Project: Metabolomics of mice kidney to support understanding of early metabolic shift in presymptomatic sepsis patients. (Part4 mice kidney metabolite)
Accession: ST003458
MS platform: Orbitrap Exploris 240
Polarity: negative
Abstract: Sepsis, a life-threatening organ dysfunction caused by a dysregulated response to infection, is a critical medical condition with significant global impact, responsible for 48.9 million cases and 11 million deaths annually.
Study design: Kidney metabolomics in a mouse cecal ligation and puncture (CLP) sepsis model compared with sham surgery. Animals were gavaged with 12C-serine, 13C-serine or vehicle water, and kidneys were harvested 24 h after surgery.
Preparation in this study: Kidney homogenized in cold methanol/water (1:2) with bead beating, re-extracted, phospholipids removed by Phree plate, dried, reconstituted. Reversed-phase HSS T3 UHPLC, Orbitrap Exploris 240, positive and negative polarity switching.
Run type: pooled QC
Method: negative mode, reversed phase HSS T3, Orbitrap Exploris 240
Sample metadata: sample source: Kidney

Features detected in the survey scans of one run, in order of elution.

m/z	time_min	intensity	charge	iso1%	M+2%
304.063	5.39	6.6e4	-	-	-
134.047	5.39	6.4e4	-	-	-
314.955	5.39	5.9e4	-	-	-
426.931	5.39	5.7e4	-	-	-
395.157	5.40	1.1e5	-	-	-
373.221	5.40	9.0e4	-	-	-
240.855	5.40	5.6e4	-	-	-
236.060	5.40	5.6e4	-	-	-
397.061	5.41	1.9e5	-	-	-
170.833	5.42	1.3e5	-	-	-
255.822	5.42	1.2e5	-	-	-
288.989	5.43	2.6e5	-	-	-
278.960	5.43	2.6e5	-	-	-
389.984	5.43	2.2e5	-	-	-
221.842	5.43	1.7e5	-	-	-
314.937	5.43	1.7e5	-	-	-
304.908	5.43	1.5e5	-	-	-
74.025	5.43	1.4e5	-	-	-
306.905	5.43	1.3e5	-	-	-
257.819	5.43	1.1e5	-	-	-
268.932	5.43	1.1e5	-	-	-
316.934	5.43	1.1e5	-	-	-
391.982	5.43	1.0e5	-	-	-
400.013	5.43	1.0e5	-	-	-
233.963	5.43	9.6e4	-	-	-
324.966	5.43	8.8e4	-	-	-
280.957	5.43	8.4e4	-	-	-
269.940	5.43	8.2e4	-	-	-
243.992	5.43	8.1e4	-	-	-
270.929	5.43	7.7e4	-	-	-
306.041	5.43	7.3e4	-	-	-
410.042	5.43	6.9e4	-	-	-
278.046	5.43	6.7e4	-	-	-
387.188	5.43	6.0e4	-	-	-
275.010	5.43	5.4e4	-	-	-
207.837	5.44	2.6e5	-	-	-
233.097	5.44	2.2e5	-	-	-
357.961	5.44	2.1e5	-	-	-
197.808	5.44	1.6e5	-	-	-
359.958	5.44	1.4e5	-	-	-
195.811	5.44	1.3e5	-	-	-
161.850	5.44	1.0e5	-	-	-
389.187	5.44	9.9e4	-	-	-
321.985	5.44	9.3e4	-	-	-
209.834	5.44	9.0e4	-	-	-
226.989	5.44	7.3e4	-	-	-
745.374	5.44	7.0e4	-	-	-
228.846	5.44	6.1e4	-	-	-
187.873	5.44	6.1e4	-	-	-
581.269	5.44	5.5e4	-	-	-
221.947	5.45	3.1e5	-	-	-
219.845	5.45	2.5e5	-	-	-
238.875	5.45	8.0e4	-	-	-
274.141	5.45	7.9e4	-	-	-
257.914	5.45	7.8e4	-	-	-
223.902	5.45	6.5e4	-	-	-
213.915	5.45	6.2e4	-	-	-
133.907	5.45	5.8e4	-	-	-
338.859	5.45	5.6e4	-	-	-
279.099	5.47	3.6e5	-	-	-
137.899	5.47	3.0e5	-	-	-
205.840	5.47	2.4e5	-	-	-
211.918	5.47	2.2e5	-	-	-
336.859	5.47	1.8e5	-	-	-
197.902	5.47	1.8e5	-	-	-
180.900	5.47	1.7e5	-	-	-
336.157	5.47	1.1e5	-	-	-
256.955	5.47	1.0e5	-	-	-
168.836	5.47	8.5e4	-	-	-
248.904	5.47	7.0e4	-	-	-
127.870	5.48	4.2e5	-	-	-
229.874	5.48	2.2e5	-	-	-
134.865	5.48	2.0e5	-	-	-
136.910	5.48	1.8e5	-	-	-
180.973	5.48	1.5e5	-	-	-
170.871	5.48	1.5e5	-	-	-
163.847	5.48	1.2e5	-	-	-
172.868	5.48	1.1e5	-	-	-
167.928	5.48	9.8e4	-	-	-
123.902	5.48	9.5e4	-	-	-
231.871	5.48	8.2e4	-	-	-
326.830	5.48	7.9e4	-	-	-
172.830	5.48	7.9e4	-	-	-
134.988	5.48	7.9e4	-	-	-
219.863	5.48	7.2e4	-	-	-
148.879	5.48	7.2e4	-	-	-
129.867	5.48	6.8e4	-	-	-
201.889	5.48	6.7e4	-	-	-
192.993	5.48	6.4e4	-	-	-
182.897	5.48	6.2e4	-	-	-
149.887	5.48	5.9e4	-	-	-
193.877	5.48	5.8e4	-	-	-
307.016	5.50	3.1e5	-	-	-
296.987	5.50	1.8e5	-	-	-
385.031	5.50	1.3e5	-	-	-
416.128	5.50	1.1e5	-	-	-
309.013	5.50	1.1e5	-	-	-
334.960	5.50	9.1e4	-	-	-
332.963	5.50	8.3e4	-	-	-
499.705	5.50	7.0e4	-	-	-
330.022	5.50	6.4e4	-	-	-
386.118	5.50	6.3e4	-	-	-
340.128	5.51	4.1e5	-	-	-
286.177	5.51	3.6e5	-	-	-
188.093	5.51	2.2e5	-	-	-
512.156	5.51	1.9e5	-	-	-
363.050	5.51	1.5e5	-	-	-
318.167	5.51	1.3e5	-	-	-
386.039	5.51	1.2e5	-	-	-
321.001	5.51	1.2e5	-	-	-
263.026	5.51	1.1e5	-	-	-
305.989	5.51	9.8e4	-	-	-
298.984	5.51	9.8e4	-	-	-
304.152	5.51	9.7e4	-	-	-
302.136	5.51	9.7e4	-	-	-
559.164	5.51	9.5e4	-	-	-
457.146	5.51	9.1e4	-	-	-
376.011	5.51	8.2e4	-	-	-
480.145	5.51	8.1e4	-	-	-
338.113	5.51	6.7e4	-	-	-
262.018	5.51	5.9e4	-	-	-
325.013	5.51	5.9e4	-	-	-
309.984	5.51	5.7e4	-	-	-
335.042	5.51	5.6e4	-	-	-
434.139	5.52	4.2e5	-	-	-
400.179	5.52	3.9e5	1	17	-
588.344	5.52	3.7e5	-	-	-
616.290	5.52	3.6e5	-	-	-
273.055	5.52	3.6e5	-	-	-
607.269	5.52	3.4e5	1	28	-
475.983	5.52	3.2e5	1	30	-
513.163	5.52	2.7e5	-	-	-
154.089	5.52	2.5e5	-	-	-
442.173	5.52	2.5e5	1	33	-
171.116	5.52	2.3e5	-	-	-
685.285	5.52	2.3e5	-	-	-
447.177	5.52	2.2e5	-	-	-
161.046	5.52	2.1e5	-	-	-
255.045	5.52	1.9e5	-	-	-
394.162	5.52	1.8e5	-	-	-
603.107	5.52	1.7e5	-	-	-
326.060	5.52	1.6e5	-	-	-
337.128	5.52	1.5e5	1	20	-
240.109	5.52	1.4e5	-	-	-
437.144	5.52	1.4e5	-	-	-
113.989	5.52	1.4e5	-	-	-
360.177	5.52	1.4e5	-	-	-
436.135	5.52	1.4e5	-	-	-
486.180	5.52	1.3e5	-	-	-
129.019	5.52	1.3e5	-	-	-
488.178	5.52	1.3e5	-	-	-
302.080	5.52	1.3e5	-	-	-
615.305	5.52	1.1e5	-	-	-
185.947	5.52	1.1e5	-	-	-
288.157	5.52	1.0e5	-	-	-
307.986	5.52	9.4e4	-	-	-
331.030	5.52	8.0e4	-	-	-
191.020	5.52	7.7e4	-	-	-
390.150	5.52	7.5e4	-	-	-
429.978	5.52	7.1e4	-	-	-
316.057	5.52	6.8e4	-	-	-
591.107	5.52	6.5e4	-	-	-
85.030	5.52	6.0e4	-	-	-
330.167	5.52	5.7e4	-	-	-
458.152	5.52	5.6e4	-	-	-
718.230	5.52	5.4e4	-	-	-
304.079	5.53	3.5e5	-	-	-
640.253	5.53	3.2e5	-	-	-
489.166	5.53	2.8e5	-	-	-
386.005	5.53	2.0e5	-	-	-
297.122	5.53	1.9e5	-	-	-
316.188	5.53	1.9e5	1	17	-
261.146	5.53	1.6e5	-	-	-
375.977	5.53	1.5e5	-	-	-
375.138	5.53	1.2e5	-	-	-
316.038	5.53	8.3e4	-	-	-
405.073	5.53	8.3e4	-	-	-
261.007	5.53	7.5e4	-	-	-
357.214	5.53	7.3e4	-	-	-
315.049	5.53	6.8e4	-	-	-
375.188	5.54	3.6e5	1	16	-
357.226	5.54	2.0e5	-	-	-
274.141	5.54	1.7e5	-	-	-
310.118	5.54	1.6e5	-	-	-
388.174	5.54	9.4e4	-	-	-
388.134	5.54	7.5e4	-	-	-
320.173	5.55	3.8e5	-	-	-
392.128	5.55	2.1e5	-	-	-
435.112	5.55	2.0e5	-	-	-
453.170	5.55	1.9e5	-	-	-
426.089	5.55	1.9e5	-	-	-
550.110	5.55	1.8e5	-	-	-
324.133	5.55	1.6e5	-	-	-
427.096	5.55	1.2e5	-	-	-
505.079	5.55	1.1e5	-	-	-
434.122	5.55	1.1e5	-	-	-
669.185	5.55	1.0e5	-	-	-
481.116	5.55	7.9e4	-	-	-
504.105	5.55	7.7e4	-	-	-
233.013	5.55	7.5e4	-	-	-
402.149	5.55	7.3e4	-	-	-
505.113	5.55	7.2e4	-	-	-
326.130	5.55	6.2e4	-	-	-
624.150	5.55	5.6e4	-	-	-
362.139	5.55	5.5e4	-	-	-
371.266	5.56	2.7e5	-	-	-
555.192	5.56	2.7e5	-	-	-
366.131	5.56	1.8e5	-	-	-
416.252	5.56	1.7e5	-	-	-
488.200	5.56	1.1e5	-	-	-
348.120	5.56	9.5e4	-	-	-
175.942	5.56	8.4e4	-	-	-
387.224	5.56	7.7e4	-	-	-
373.209	5.58	4.2e5	-	-	-
467.933	5.58	3.9e5	1	25	-
583.118	5.58	3.7e5	1	34	-
381.155	5.58	3.3e5	1	18	43
564.194	5.58	3.2e5	-	-	-
661.135	5.58	2.9e5	1	29	-
497.063	5.58	2.6e5	-	-	-
426.072	5.58	2.5e5	-	-	-
232.931	5.58	2.3e5	1	17	-
118.993	5.58	2.1e5	-	-	-
431.076	5.58	2.0e5	-	-	-
188.941	5.58	2.0e5	1	18	-
479.248	5.58	1.9e5	-	-	-
459.171	5.58	1.9e5	-	-	-
587.007	5.58	1.7e5	-	-	-
318.010	5.58	1.7e5	-	-	-
408.176	5.58	1.6e5	-	-	-
421.044	5.58	1.6e5	-	-	-
345.178	5.58	1.5e5	-	-	-
302.172	5.58	1.5e5	-	-	-
462.257	5.58	1.5e5	-	-	-
420.035	5.58	1.4e5	-	-	-
254.976	5.58	1.4e5	-	-	-
229.937	5.58	1.4e5	-	-	-
294.030	5.58	1.3e5	-	-	-
210.027	5.58	1.3e5	-	-	-
157.931	5.58	1.3e5	-	-	-
470.079	5.58	1.3e5	-	-	-
427.078	5.58	1.2e5	-	-	-
399.114	5.58	1.1e5	-	-	-
472.078	5.58	1.1e5	-	-	-
395.170	5.58	1.1e5	-	-	-
299.936	5.58	1.0e5	-	-	-
374.049	5.58	9.8e4	-	-	-
213.124	5.58	9.7e4	-	-	-
143.952	5.58	9.2e4	-	-	-
253.968	5.58	8.8e4	-	-	-
117.056	5.58	8.7e4	-	-	-
297.939	5.58	8.6e4	-	-	-
280.041	5.58	7.9e4	-	-	-
322.979	5.58	7.7e4	-	-	-
421.927	5.58	7.6e4	-	-	-
545.146	5.58	7.6e4	-	-	-
301.933	5.58	6.9e4	-	-	-
432.226	5.58	6.9e4	-	-	-
315.168	5.58	6.8e4	-	-	-
575.007	5.58	6.7e4	-	-	-
186.934	5.58	6.6e4	-	-	-
282.007	5.58	6.6e4	-	-	-
326.992	5.58	6.4e4	-	-	-
442.053	5.58	6.3e4	-	-	-
437.085	5.58	6.2e4	-	-	-
293.938	5.58	6.1e4	-	-	-
308.007	5.58	6.0e4	-	-	-
382.063	5.58	5.9e4	-	-	-
316.963	5.58	5.7e4	-	-	-
189.940	5.58	5.5e4	-	-	-
365.160	5.58	5.5e4	-	-	-
465.938	5.58	5.3e4	-	-	-
542.061	5.59	3.6e5	1	24	-
630.182	5.59	3.0e5	-	-	-
244.130	5.59	2.4e5	-	-	-
496.055	5.59	2.4e5	-	-	-
501.080	5.59	2.0e5	-	-	-
361.105	5.59	1.3e5	-	-	-
393.101	5.59	1.2e5	-	-	-
312.951	5.59	1.2e5	-	-	-
377.989	5.59	1.0e5	-	-	-
367.960	5.59	9.0e4	-	-	-
455.933	5.59	8.6e4	-	-	-
441.045	5.59	8.3e4	-	-	-
359.194	5.59	6.1e4	-	-	-
337.008	5.59	5.8e4	-	-	-
532.032	5.59	5.8e4	-	-	-
464.044	5.59	5.5e4	-	-	-
392.035	5.60	3.3e5	1	15	-
382.006	5.60	2.5e5	1	13	32
298.966	5.60	2.3e5	-	-	-
288.937	5.60	1.2e5	-	-	-
355.000	5.60	1.0e5	-	-	-
359.230	5.60	7.2e4	-	-	-
306.999	5.60	7.1e4	-	-	-
422.987	5.60	6.5e4	-	-	-
324.913	5.60	6.1e4	-	-	-
376.982	5.61	1.7e5	-	-	-
521.286	5.61	1.5e5	-	-	-
371.977	5.61	1.2e5	-	-	-
415.231	5.61	9.3e4	-	-	-
143.935	5.61	9.1e4	-	-	-
373.974	5.61	8.6e4	-	-	-
290.934	5.61	8.4e4	-	-	-
300.962	5.61	7.4e4	-	-	-
326.911	5.61	6.7e4	-	-	-
158.908	5.61	6.6e4	-	-	-
606.306	5.61	6.1e4	-	-	-
630.866	5.61	6.1e4	-	-	-
485.310	5.61	6.0e4	1	33	-
321.972	5.61	5.9e4	-	-	-
366.953	5.61	5.6e4	-	-	-
127.870	5.62	3.4e5	-	-	-
258.146	5.62	2.8e5	1	12	-
137.899	5.62	2.7e5	-	-	-
286.177	5.62	2.6e5	-	-	-
207.931	5.62	2.4e5	-	-	-
170.833	5.62	1.2e5	-	-	-
123.902	5.62	9.4e4	-	-	-
452.192	5.62	7.3e4	-	-	-
400.170	5.62	7.2e4	-	-	-
163.941	5.62	6.9e4	-	-	-
148.879	5.62	6.8e4	-	-	-
465.787	5.62	6.2e4	-	-	-
133.907	5.62	5.9e4	-	-	-
199.899	5.62	5.4e4	-	-	-
217.866	5.63	3.2e5	-	-	-
229.874	5.63	1.9e5	-	-	-
211.918	5.63	1.8e5	-	-	-
207.837	5.63	1.6e5	-	-	-
170.871	5.63	1.5e5	-	-	-
197.902	5.63	1.3e5	-	-	-
346.047	5.63	1.2e5	-	-	-
216.981	5.63	9.4e4	-	-	-
304.097	5.63	8.4e4	-	-	-
134.988	5.63	7.1e4	-	-	-
511.793	5.63	7.1e4	1	29	-
522.257	5.63	6.9e4	-	-	-
316.152	5.63	6.8e4	-	-	-
219.863	5.63	5.9e4	-	-	-
209.834	5.63	5.5e4	-	-	-
129.867	5.63	5.5e4	-	-	-
629.777	5.63	5.5e4	-	-	-
223.902	5.63	5.4e4	-	-	-
686.348	5.64	3.5e5	1	28	-
325.990	5.64	1.3e5	-	-	-
332.183	5.64	1.2e5	-	-	-
128.878	5.64	1.2e5	-	-	-
172.868	5.64	1.2e5	-	-	-
336.018	5.64	1.1e5	-	-	-
168.836	5.64	8.5e4	-	-	-
248.887	5.64	7.7e4	-	-	-
765.917	5.64	7.2e4	2	71	-
327.986	5.64	7.0e4	-	-	-
197.890	5.64	5.6e4	-	-	-
240.855	5.64	5.4e4	-	-	-
354.144	5.65	1.6e5	-	-	-
432.160	5.65	1.5e5	-	-	-
187.861	5.65	1.0e5	-	-	-
432.003	5.65	8.2e4	-	-	-
330.167	5.65	7.4e4	-	-	-
288.156	5.65	7.4e4	-	-	-
421.974	5.65	6.9e4	-	-	-
172.830	5.65	6.7e4	-	-	-
381.163	5.65	5.6e4	-	-	-
239.053	5.67	1.2e5	-	-	-
415.231	5.67	8.3e4	-	-	-
317.126	5.68	1.6e5	-	-	-
424.057	5.68	1.4e5	-	-	-
414.029	5.68	1.3e5	-	-	-
404.000	5.68	1.2e5	-	-	-
393.128	5.68	1.1e5	-	-	-
405.997	5.68	7.7e4	-	-	-
379.060	5.68	7.3e4	-	-	-
267.074	5.68	6.8e4	-	-	-
230.103	5.68	6.2e4	-	-	-
407.192	5.68	5.5e4	-	-	-
349.868	5.68	5.4e4	-	-	-
306.008	5.69	3.2e5	-	-	-
341.984	5.69	2.8e5	-	-	-
316.036	5.69	2.6e5	-	-	-
343.981	5.69	1.7e5	-	-	-
331.112	5.69	1.3e5	-	-	-
308.005	5.69	9.6e4	-	-	-
272.162	5.69	8.5e4	-	-	-
285.107	5.69	8.3e4	-	-	-
344.182	5.69	7.6e4	-	-	-
119.908	5.69	7.2e4	-	-	-
411.165	5.70	4.0e5	1	15	28
489.182	5.70	3.3e5	-	-	-
375.189	5.70	1.7e5	-	-	-
438.184	5.70	1.3e5	-	-	-
748.437	5.70	1.2e5	1	43	-
492.247	5.70	7.3e4	-	-	-
238.969	5.70	6.8e4	-	-	-
360.177	5.70	6.5e4	-	-	-
444.210	5.70	6.2e4	-	-	-
239.903	5.71	1.5e5	-	-	-
246.098	5.71	1.4e5	-	-	-
257.913	5.71	7.0e4	-	-	-
